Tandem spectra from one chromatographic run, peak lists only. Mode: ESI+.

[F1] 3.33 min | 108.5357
77.9990 <11> / 87.0045 <13> / 96.0054 <13> / 97.5156 <8>
98.5123 <100> / 98.5414 <5> / 98.6318 <7> / 98.6839 <3>

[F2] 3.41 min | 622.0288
134.9913 <4> / 245.9418 <11> / 246.9246 <5> / 312.8987 <5>
437.1972 <8> / 540.0040 <5> / 540.0455 <6> / 564.4771 <6>
620.4143 <7> / 622.0300 <100>

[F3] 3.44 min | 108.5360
86.0057 <27> / 86.9860 <32> / 87.0061 <100> / 96.0107 <89>

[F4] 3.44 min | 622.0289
200.9510 <5> / 202.9732 <5> / 262.9398 <5> / 290.9341 <5>
475.9896 <6> / 540.0090 <17> / 558.0214 <10> / 593.4781 <9>
619.4080 <8> / 622.0302 <100>

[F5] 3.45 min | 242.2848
85.0986 <54> / 105.0264 <59> / 135.1142 <56> / 156.9756 <69>
160.9650 <67> / 178.9578 <82> / 209.1605 <67> / 221.0037 <80>
225.0378 <100> / 227.1907 <51>

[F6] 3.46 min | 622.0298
87.1003 <7> / 245.9355 <11> / 414.9849 <7> / 415.9631 <11>
435.9534 <7> / 475.9936 <14> / 540.0024 <10> / 559.0111 <8>
619.4033 <8> / 622.0288 <100>

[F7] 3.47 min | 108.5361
87.0039 <58> / 96.0092 <100> / 105.0048 <20>

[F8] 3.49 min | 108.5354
87.0026 <10> / 93.5047 <11> / 96.0097 <29> / 96.5093 <9>
97.5140 <23> / 98.5116 <100> / 99.3104 <5>

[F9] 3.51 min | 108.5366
87.0030 <63> / 95.0088 <42> / 96.0086 <100> / 105.0172 <40>

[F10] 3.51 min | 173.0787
115.0393 <11> / 128.9026 <11> / 131.9202 <14> / 132.0065 <16>
149.9410 <21> / 150.0110 <63> / 150.9396 <11> / 151.0225 <15>
151.9393 <11> / 173.0795 <100>

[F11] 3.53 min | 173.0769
113.1065 <19> / 116.0106 <13> / 132.0030 <35> / 133.9270 <34>
143.9966 <10> / 149.9390 <59> / 149.9773 <11> / 150.0134 <53>
153.0261 <13> / 173.0768 <100>

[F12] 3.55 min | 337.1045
122.0520 <16> / 126.1017 <12> / 184.9308 <11> / 235.0014 <11>
242.0659 <9> / 303.1087 <9> / 303.9548 <13> / 334.1472 <14>
335.2056 <21> / 337.1057 <100>

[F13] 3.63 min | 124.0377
78.0335 <7> / 84.9683 <10> / 95.0859 <6> / 98.0096 <4>
117.9593 <6> / 124.0387 <100>

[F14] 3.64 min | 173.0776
84.9587 <11> / 122.0194 <8> / 131.9322 <15> / 132.0031 <22>
133.9306 <14> / 149.9399 <10> / 150.0129 <64> / 151.9360 <10>
169.9487 <8> / 173.0753 <100>

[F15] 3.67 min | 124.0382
78.0338 <4> / 84.9573 <2> / 99.9448 <4> / 113.9534 <3>
116.9369 <3> / 124.0386 <100>

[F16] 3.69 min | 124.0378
78.0337 <7> / 80.0466 <4> / 82.9856 <5> / 91.0075 <5>
113.9665 <11> / 117.9553 <5> / 124.0390 <100>

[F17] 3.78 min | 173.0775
84.9441 <11> / 122.0201 <11> / 131.9294 <28> / 132.0019 <46>
146.0157 <12> / 149.9380 <30> / 150.0139 <100> / 151.0515 <9>
161.0574 <14> / 173.0773 <87>

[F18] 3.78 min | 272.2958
110.9767 <8> / 165.0063 <10> / 197.9677 <8> / 213.0872 <8>
235.1273 <8> / 248.0271 <10> / 256.2549 <7> / 267.9777 <11>
269.9469 <6> / 272.2924 <100>

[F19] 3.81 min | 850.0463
245.9365 <5> / 336.0385 <5> / 339.9246 <5> / 543.9625 <7>
572.7497 <5> / 675.9828 <8> / 807.9982 <100> / 808.9980 <18>
846.8719 <6> / 850.0451 <40>

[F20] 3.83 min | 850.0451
104.1103 <4> / 248.9085 <3> / 543.9498 <4> / 675.9806 <13>
676.4636 <3> / 807.9966 <100> / 809.0081 <11> / 809.9199 <4>
810.0162 <4> / 850.0352 <19>

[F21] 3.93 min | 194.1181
134.9398 <12> / 135.0441 <26> / 152.9719 <10> / 170.0409 <11>
173.0033 <12> / 174.9890 <12> / 177.0611 <15> / 183.0233 <12>
184.0716 <15> / 194.1184 <100>

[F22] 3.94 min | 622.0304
176.9427 <5> / 216.1416 <5> / 268.1065 <5> / 287.9476 <5>
350.0358 <5> / 394.9729 <5> / 477.9920 <11> / 537.4570 <5>
540.0125 <7> / 622.0289 <100>

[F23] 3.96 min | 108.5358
86.0072 <12> / 87.4507 <4> / 95.0126 <8> / 96.0085 <34>
97.5137 <6> / 98.5116 <100> / 105.5336 <6> / 106.5225 <15>

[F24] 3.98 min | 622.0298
104.1074 <8> / 289.9438 <5> / 331.9363 <7> / 374.0314 <6>
393.9752 <6> / 411.9415 <5> / 455.9922 <9> / 540.0062 <13>
557.9197 <6> / 622.0299 <100>

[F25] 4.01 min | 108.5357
77.9991 <40> / 86.0064 <55> / 87.0060 <100> / 96.0119 <82>

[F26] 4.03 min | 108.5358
87.0043 <86> / 90.9014 <86> / 96.0089 <100>

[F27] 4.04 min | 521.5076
245.2183 <14> / 253.0202 <14> / 385.0669 <17> / 395.4794 <20>
459.1237 <17> / 490.0857 <18> / 498.4890 <25> / 507.4931 <100>
508.0088 <19> / 508.5048 <17>

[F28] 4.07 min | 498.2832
106.0493 <23> / 184.0712 <40> / 285.8436 <16> / 313.2690 <100>
393.2409 <26> / 415.6837 <18> / 417.9834 <15> / 480.2759 <17>
496.3370 <50> / 498.2788 <52>

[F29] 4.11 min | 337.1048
117.9962 <19> / 238.0356 <12> / 257.9203 <12> / 266.8633 <12>
267.0057 <12> / 285.8864 <12> / 317.0411 <16> / 331.2215 <14>
335.2267 <18> / 337.1029 <100>

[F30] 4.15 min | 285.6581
118.9178 <62> / 159.0476 <67> / 210.9461 <62> / 228.9755 <100>
242.9753 <58> / 245.0207 <64> / 263.0699 <58> / 276.8642 <76>
277.1573 <82> / 279.8547 <71>

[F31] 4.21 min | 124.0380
84.9588 <10> / 99.9471 <5> / 102.9660 <5> / 124.0390 <100>

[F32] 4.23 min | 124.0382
90.9413 <8> / 95.0836 <6> / 106.0234 <5> / 113.9626 <8>
124.0393 <100>

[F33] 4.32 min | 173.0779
113.9427 <8> / 122.0186 <9> / 131.9287 <8> / 132.0017 <25>
149.9401 <47> / 150.0151 <23> / 154.9426 <10> / 173.0752 <100>

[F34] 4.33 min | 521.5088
104.1059 <28> / 124.9996 <10> / 184.0742 <100> / 185.0827 <9>
339.2936 <24> / 378.9468 <6> / 395.4775 <9> / 445.2715 <9>
476.2437 <6> / 498.4931 <17>

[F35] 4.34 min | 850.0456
175.9837 <8> / 248.9123 <6> / 319.9341 <6> / 373.2321 <8>
543.9554 <5> / 544.3502 <7> / 675.9860 <21> / 807.9935 <100>
808.9875 <22> / 850.0485 <29>

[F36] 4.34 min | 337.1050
102.9712 <75> / 192.8801 <69> / 202.9712 <88> / 203.0607 <81>
214.0571 <100> / 235.1269 <94> / 254.8695 <81> / 303.9153 <84>
334.8869 <75> / 335.1422 <97>

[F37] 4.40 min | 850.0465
236.9586 <7> / 568.8399 <7> / 575.8192 <6> / 655.9638 <7>
675.9058 <6> / 675.9792 <7> / 807.9033 <8> / 807.9999 <100>
808.9933 <18> / 850.0493 <42>

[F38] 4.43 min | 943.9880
104.1074 <27> / 191.0808 <16> / 324.8365 <13> / 516.2910 <13>
668.0680 <15> / 798.3466 <17> / 937.4763 <16> / 939.9929 <14>
940.8442 <15> / 943.9876 <100>

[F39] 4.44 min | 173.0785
80.9472 <6> / 117.9560 <9> / 131.9200 <9> / 131.9840 <6>
132.0026 <16> / 149.9379 <28> / 150.0123 <54> / 151.9338 <10>
167.9427 <7> / 173.0785 <100>

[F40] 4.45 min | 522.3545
104.1031 <26> / 117.9997 <10> / 125.0006 <18> / 184.0708 <64>
237.9848 <8> / 299.9176 <8> / 498.4922 <10> / 504.3610 <12>
507.5163 <28> / 522.3513 <100>

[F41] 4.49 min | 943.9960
84.0442 <15> / 201.1371 <15> / 250.8815 <14> / 339.2530 <14>
430.8493 <15> / 517.8431 <13> / 601.8770 <15> / 700.9763 <13>
922.3494 <14> / 943.9938 <100>

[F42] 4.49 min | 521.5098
148.0100 <24> / 177.0042 <34> / 184.0699 <30> / 348.9267 <25>
353.2294 <24> / 358.9389 <36> / 475.0400 <32> / 484.9989 <26>
498.4954 <100> / 507.5009 <80>

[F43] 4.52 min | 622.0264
109.1014 <8> / 227.9247 <10> / 274.9159 <8> / 352.9431 <11>
440.1995 <7> / 475.9959 <7> / 554.9524 <9> / 563.8650 <7>
620.3969 <10> / 622.0289 <100>

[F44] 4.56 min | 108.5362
86.9949 <24> / 87.0049 <28> / 96.0100 <100> / 97.8733 <10>
98.0191 <44> / 99.0112 <13>

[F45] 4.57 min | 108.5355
86.0074 <82> / 87.0036 <85> / 95.0141 <100> / 105.0148 <97>

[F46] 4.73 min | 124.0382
84.9607 <14> / 113.9562 <4> / 124.0382 <100>

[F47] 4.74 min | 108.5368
96.0064 <80> / 98.0840 <69> / 98.9022 <40> / 105.0174 <100>

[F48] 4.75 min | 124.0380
99.9477 <9> / 124.0390 <100>

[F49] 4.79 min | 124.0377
83.9753 <9> / 84.9578 <5> / 96.0430 <7> / 124.0391 <100>

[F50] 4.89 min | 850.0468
245.9388 <8> / 340.2127 <5> / 373.6588 <7> / 407.0916 <7>
431.9532 <5> / 543.9594 <5> / 807.8325 <7> / 808.0014 <100>
808.9977 <14> / 850.0551 <39>

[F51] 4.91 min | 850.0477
154.9986 <5> / 224.9779 <5> / 245.9298 <5> / 276.9456 <5>
319.9419 <9> / 359.9490 <6> / 563.9070 <5> / 807.9993 <100>
808.9954 <15> / 850.0459 <43>

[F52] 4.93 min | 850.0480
175.9904 <8> / 245.9421 <9> / 320.9161 <7> / 451.9547 <7>
543.5975 <4> / 563.9684 <5> / 693.9933 <4> / 807.9995 <100>
809.0034 <18> / 850.0420 <24>

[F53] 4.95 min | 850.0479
134.9996 <5> / 266.9234 <6> / 387.3365 <4> / 431.9436 <4>
459.9312 <4> / 675.9824 <8> / 808.0005 <100> / 809.0017 <19>
811.0183 <4> / 850.0392 <28>

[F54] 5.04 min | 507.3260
340.0827 <4> / 352.9076 <4> / 376.9107 <5> / 404.9613 <6>
414.2345 <4> / 461.2511 <6> / 461.3947 <4> / 504.3214 <5>
505.3264 <8> / 507.3300 <100>

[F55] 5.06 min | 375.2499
172.1012 <6> / 175.1543 <8> / 249.1115 <6> / 315.9915 <10>
318.9577 <6> / 322.9221 <6> / 331.2779 <7> / 332.2297 <6>
354.1750 <6> / 375.2534 <100>

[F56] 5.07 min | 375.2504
177.0108 <8> / 249.1013 <6> / 260.0029 <6> / 290.9773 <8>
305.1992 <8> / 330.6580 <9> / 330.9453 <6> / 332.9050 <9>
373.2603 <11> / 375.2525 <100>

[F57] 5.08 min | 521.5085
104.1061 <17> / 124.9986 <7> / 155.0103 <3> / 184.0731 <100>
267.2702 <3> / 341.3050 <15> / 354.2978 <3> / 455.0029 <3>
506.3664 <7> / 507.4979 <4>

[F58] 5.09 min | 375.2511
135.0002 <14> / 189.0102 <8> / 251.1277 <10> / 258.1882 <8>
258.9839 <8> / 309.9324 <9> / 343.9489 <12> / 353.1128 <8>
373.2305 <9> / 375.2538 <100>

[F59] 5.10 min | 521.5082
104.1072 <29> / 124.9972 <7> / 184.0734 <100> / 185.0769 <7>
258.1116 <4> / 341.3083 <13> / 348.9748 <4> / 498.5005 <3>
506.3647 <4> / 507.5041 <8>

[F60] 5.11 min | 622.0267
267.9367 <10> / 347.8279 <9> / 395.9727 <11> / 477.2415 <10>
481.2220 <8> / 502.2503 <11> / 529.3209 <8> / 588.2545 <10>
620.3685 <13> / 622.0312 <100>

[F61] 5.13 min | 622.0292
154.9346 <14> / 245.9349 <11> / 331.9564 <10> / 336.9487 <10>
389.0286 <11> / 413.9826 <12> / 526.8318 <9> / 539.9991 <10>
558.4472 <9> / 622.0268 <100>

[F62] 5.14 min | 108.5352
86.0093 <75> / 87.0055 <100> / 89.9614 <67> / 92.9983 <92>

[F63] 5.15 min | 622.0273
207.0606 <7> / 243.9376 <8> / 288.9819 <6> / 329.9439 <6>
367.0047 <6> / 384.8628 <6> / 539.9908 <21> / 571.4601 <6>
581.5443 <6> / 622.0247 <100>

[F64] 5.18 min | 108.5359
87.0039 <7> / 96.0078 <10> / 97.5145 <32> / 98.5115 <100>
98.5408 <6> / 98.5995 <4> / 98.8240 <5>

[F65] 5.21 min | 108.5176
87.0047 <100> / 96.0089 <79> / 97.0062 <53>

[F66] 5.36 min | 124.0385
113.9632 <7> / 124.0381 <100>

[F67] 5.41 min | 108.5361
86.0056 <94> / 87.0051 <100> / 90.9026 <72> / 96.0083 <75>
107.0191 <34>

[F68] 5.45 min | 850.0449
175.9878 <10> / 245.9369 <8> / 471.9708 <7> / 522.9969 <7>
655.9716 <7> / 675.9694 <11> / 807.9230 <18> / 807.9998 <100>
809.0041 <14> / 850.0438 <25>

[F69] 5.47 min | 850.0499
245.9257 <8> / 288.0082 <9> / 319.9398 <10> / 431.9420 <15>
447.2148 <8> / 655.9747 <7> / 675.9678 <16> / 808.0032 <100>
808.9985 <25> / 850.0396 <36>

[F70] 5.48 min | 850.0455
543.9615 <8> / 563.9714 <5> / 604.5342 <5> / 635.9550 <4>
655.9840 <7> / 675.9752 <6> / 807.2255 <5> / 808.0032 <100>
809.0067 <7> / 850.0478 <52>

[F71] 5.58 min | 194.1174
83.0176 <6> / 129.0149 <7> / 132.9681 <4> / 134.9613 <11>
135.0440 <5> / 165.9838 <7> / 174.9445 <5> / 183.1130 <13>
184.9865 <7> / 194.1157 <100>

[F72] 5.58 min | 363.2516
100.9512 <11> / 150.9716 <10> / 203.0245 <10> / 249.9993 <16>
268.8609 <14> / 286.9967 <11> / 312.0190 <10> / 343.0095 <10>
361.2605 <10> / 363.2523 <100>

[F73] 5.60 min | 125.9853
84.9595 <100> / 88.0232 <12> / 102.9708 <7> / 106.0248 <12>
115.0266 <13> / 115.9447 <12> / 115.9625 <7> / 116.9642 <7>
124.0304 <9>

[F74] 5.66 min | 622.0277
247.9352 <8> / 252.0038 <8> / 289.9465 <9> / 357.9377 <7>
393.9713 <24> / 433.1326 <9> / 514.9322 <9> / 568.4042 <7>
582.0182 <8> / 622.0270 <100>

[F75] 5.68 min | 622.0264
127.0667 <7> / 136.9263 <6> / 212.9201 <6> / 331.9639 <9>
510.4274 <7> / 540.0073 <9> / 557.9975 <8> / 604.9694 <6>
619.3716 <9> / 622.0275 <100>

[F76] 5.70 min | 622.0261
115.0362 <7> / 254.9364 <7> / 287.9518 <10> / 289.9548 <6>
331.9592 <9> / 393.9612 <9> / 475.9837 <12> / 522.9970 <7>
619.4200 <12> / 622.0303 <100>

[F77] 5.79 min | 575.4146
80.9481 <9> / 114.9166 <11> / 176.9515 <9> / 222.9519 <8>
275.7737 <8> / 431.0206 <8> / 444.8867 <9> / 537.4192 <10>
572.4602 <9> / 575.4110 <100>

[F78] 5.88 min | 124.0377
79.0524 <8> / 96.0804 <5> / 115.9619 <8> / 124.0396 <100>

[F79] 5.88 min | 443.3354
115.0334 <10> / 127.0861 <9> / 230.8755 <10> / 268.9687 <9>
273.9157 <12> / 294.0148 <11> / 297.0588 <10> / 380.3488 <11>
441.0103 <10> / 443.3340 <100>

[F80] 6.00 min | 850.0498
215.9546 <4> / 245.9477 <5> / 426.1472 <5> / 675.9768 <11>
749.5963 <5> / 807.8884 <5> / 807.9993 <100> / 808.9915 <14>
810.0105 <9> / 850.0494 <39>

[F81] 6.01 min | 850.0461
87.0427 <7> / 320.9192 <4> / 359.9435 <4> / 561.9635 <7>
563.9662 <11> / 675.9819 <11> / 789.4284 <4> / 807.9997 <100>
809.0034 <15> / 850.0502 <28>

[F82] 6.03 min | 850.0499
245.9322 <7> / 426.7870 <7> / 523.9575 <8> / 675.9739 <11>
807.8729 <7> / 808.0044 <100> / 808.9914 <10> / 846.5673 <9>
847.5901 <8> / 850.0425 <38>

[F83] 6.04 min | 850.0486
161.9679 <7> / 245.9366 <9> / 388.9529 <9> / 451.9012 <11>
563.9695 <8> / 675.9197 <8> / 675.9741 <16> / 808.0020 <100>
808.9995 <24> / 850.0432 <62>

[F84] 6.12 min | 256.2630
80.9458 <11> / 134.9929 <5> / 138.9755 <6> / 147.1205 <5>
192.1317 <9> / 195.1494 <6> / 203.0055 <10> / 212.9280 <6>
237.2265 <9> / 256.2599 <100>

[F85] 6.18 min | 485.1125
207.0291 <5> / 223.0947 <5> / 298.0789 <6> / 349.2683 <6>
362.0281 <11> / 364.0015 <6> / 418.4230 <6> / 437.2174 <6>
442.8484 <6> / 485.1163 <100>

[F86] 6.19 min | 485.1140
132.9873 <7> / 177.0435 <6> / 218.8656 <7> / 221.9804 <6>
310.2630 <7> / 407.1189 <6> / 422.4612 <6> / 450.1894 <6>
482.9790 <9> / 485.1112 <100>

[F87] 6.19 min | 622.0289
182.9732 <13> / 204.9570 <10> / 391.9872 <10> / 416.8905 <13>
499.0036 <10> / 540.0067 <14> / 605.1144 <10> / 612.8467 <10>
619.3725 <10> / 622.0242 <100>

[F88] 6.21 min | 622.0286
267.9441 <7> / 289.9368 <9> / 292.9182 <7> / 349.9739 <8>
391.9675 <8> / 540.0062 <9> / 576.9766 <8> / 604.4673 <9>
619.3637 <13> / 622.0308 <100>

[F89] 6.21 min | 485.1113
133.0918 <6> / 227.0451 <12> / 330.9592 <7> / 336.8516 <7>
344.9852 <7> / 366.1545 <8> / 409.0616 <7> / 432.8580 <7>
450.4889 <7> / 485.1133 <100>

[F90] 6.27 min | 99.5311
83.0564 <42> / 88.0086 <38> / 96.0067 <20> / 97.0066 <32>
97.0273 <100>

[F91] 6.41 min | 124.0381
78.0320 <9> / 79.0184 <18> / 115.9542 <7> / 124.0379 <100>

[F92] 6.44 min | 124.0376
83.0122 <8> / 84.9591 <17> / 99.0260 <9> / 116.9685 <8>
124.0390 <100>

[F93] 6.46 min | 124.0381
78.0369 <7> / 124.0376 <100>

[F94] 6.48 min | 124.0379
84.9566 <5> / 91.0179 <9> / 115.9625 <11> / 121.0309 <9>
124.0374 <100>

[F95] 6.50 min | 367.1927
145.0130 <9> / 182.9681 <9> / 231.1163 <11> / 261.0603 <10>
302.1552 <10> / 306.3314 <9> / 309.9512 <9> / 344.0375 <8>
365.1400 <12> / 367.1952 <100>

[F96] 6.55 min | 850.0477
236.9632 <9> / 337.9399 <6> / 341.9221 <7> / 451.9481 <6>
655.9732 <9> / 657.9673 <9> / 693.9884 <10> / 807.9999 <100>
809.0052 <25> / 850.0427 <44>

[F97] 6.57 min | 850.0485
184.0837 <5> / 245.9413 <5> / 248.9105 <6> / 409.9972 <5>
655.9753 <8> / 675.9740 <8> / 807.8796 <7> / 807.9993 <100>
809.0007 <24> / 850.0460 <33>

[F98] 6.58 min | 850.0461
246.9164 <6> / 319.9290 <6> / 515.9435 <6> / 543.9620 <7>
563.9876 <5> / 680.6763 <5> / 807.9352 <7> / 807.9973 <100>
809.0073 <7> / 850.0412 <46>

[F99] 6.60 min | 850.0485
207.1438 <5> / 348.9594 <4> / 364.1210 <5> / 425.9747 <5>
675.9816 <12> / 807.8833 <5> / 807.9987 <100> / 808.9976 <12>
810.0111 <6> / 850.0420 <54>

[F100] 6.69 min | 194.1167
117.9941 <12> / 134.8817 <8> / 134.9703 <10> / 135.0420 <20>
151.9584 <10> / 154.9711 <8> / 169.9997 <13> / 179.0090 <14>
181.1027 <23> / 194.1156 <100>

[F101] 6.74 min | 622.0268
99.0810 <5> / 243.9349 <11> / 328.9406 <5> / 337.1147 <5>
379.2223 <6> / 393.9799 <4> / 411.8985 <5> / 413.9911 <6>
477.9921 <5> / 622.0322 <100>

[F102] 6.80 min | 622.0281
93.0648 <6> / 97.1038 <6> / 272.9308 <6> / 354.9420 <6>
433.1501 <6> / 440.0528 <6> / 446.9527 <6> / 613.5016 <6>
619.3505 <9> / 622.0274 <100>

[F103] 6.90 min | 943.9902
160.9731 <13> / 186.0702 <10> / 655.6594 <12> / 757.0164 <10>
763.6389 <9> / 821.7925 <9> / 827.8429 <11> / 870.9260 <12>
880.9150 <11> / 943.9941 <100>

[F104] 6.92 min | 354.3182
117.0740 <19> / 153.0516 <13> / 184.0820 <23> / 275.9577 <15>
292.9342 <14> / 313.2946 <18> / 313.8958 <14> / 330.8848 <19>
331.3021 <42> / 354.3200 <100>

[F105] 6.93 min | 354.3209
119.0514 <13> / 121.1013 <14> / 164.0672 <15> / 184.0738 <19>
237.9325 <13> / 308.8507 <16> / 327.8905 <13> / 331.3040 <77>
349.3121 <17> / 354.3219 <100>

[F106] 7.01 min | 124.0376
104.0325 <14> / 116.9697 <5> / 124.0388 <100>

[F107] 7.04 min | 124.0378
80.0459 <6> / 84.9592 <5> / 87.1042 <3> / 116.9507 <4>
122.0399 <5> / 124.0380 <100>

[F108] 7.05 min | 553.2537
119.0811 <9> / 362.9268 <9> / 419.1926 <11> / 456.7810 <9>
527.9961 <12> / 528.4991 <11> / 528.9875 <9> / 537.4991 <15>
543.5676 <11> / 553.2587 <100>

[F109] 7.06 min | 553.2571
115.9626 <9> / 169.0227 <7> / 374.9254 <6> / 428.0478 <7>
456.9841 <6> / 527.9910 <14> / 536.9999 <23> / 537.9916 <8>
538.5009 <7> / 553.2564 <100>

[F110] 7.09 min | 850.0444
359.9337 <6> / 411.9413 <5> / 523.9519 <6> / 675.9928 <8>
738.6453 <5> / 748.7100 <5> / 807.9997 <100> / 809.0009 <21>
809.5294 <5> / 850.0424 <43>

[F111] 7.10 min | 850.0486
675.9775 <37> / 676.9778 <8> / 693.9847 <12> / 807.8350 <7>
807.9144 <11> / 808.0021 <100> / 808.9985 <28> / 810.0003 <8>
846.6132 <8> / 850.0445 <71>

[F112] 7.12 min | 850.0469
146.9780 <5> / 175.9819 <8> / 359.9484 <5> / 583.9791 <5>
675.9761 <13> / 678.0448 <5> / 807.8432 <5> / 807.9998 <100>
809.0060 <20> / 850.0491 <26>

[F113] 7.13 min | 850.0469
212.9141 <9> / 248.9162 <9> / 451.9615 <9> / 675.9802 <10>
693.9694 <8> / 695.9650 <7> / 807.9028 <11> / 807.9952 <100>
809.0072 <32> / 850.0492 <43>

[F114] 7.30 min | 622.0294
221.9371 <7> / 331.9589 <14> / 351.9597 <9> / 395.9708 <7>
465.3561 <7> / 474.0260 <7> / 475.9857 <8> / 477.9870 <7>
540.0039 <15> / 622.0280 <100>

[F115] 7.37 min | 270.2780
83.0879 <7> / 139.1167 <11> / 185.1282 <8> / 214.1400 <7>
217.1198 <8> / 255.2276 <9> / 270.2785 <100>

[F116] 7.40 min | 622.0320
289.9402 <5> / 301.1985 <5> / 313.1741 <6> / 393.9763 <11>
413.9805 <5> / 434.2994 <6> / 505.0938 <6> / 566.6330 <7>
619.3630 <17> / 622.0298 <100>

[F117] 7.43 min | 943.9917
203.1284 <11> / 218.0780 <12> / 219.0583 <12> / 384.8318 <11>
421.0589 <12> / 489.0248 <12> / 490.3366 <13> / 785.1622 <11>
894.2419 <12> / 943.9880 <100>

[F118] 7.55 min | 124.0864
84.9596 <13> / 115.9655 <22> / 116.9671 <12> / 124.0841 <100>

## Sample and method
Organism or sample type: Mus musculus
Acquired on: maXis
Sample: treatment: poly I:C, no Streptococcus; material: fluid
Project: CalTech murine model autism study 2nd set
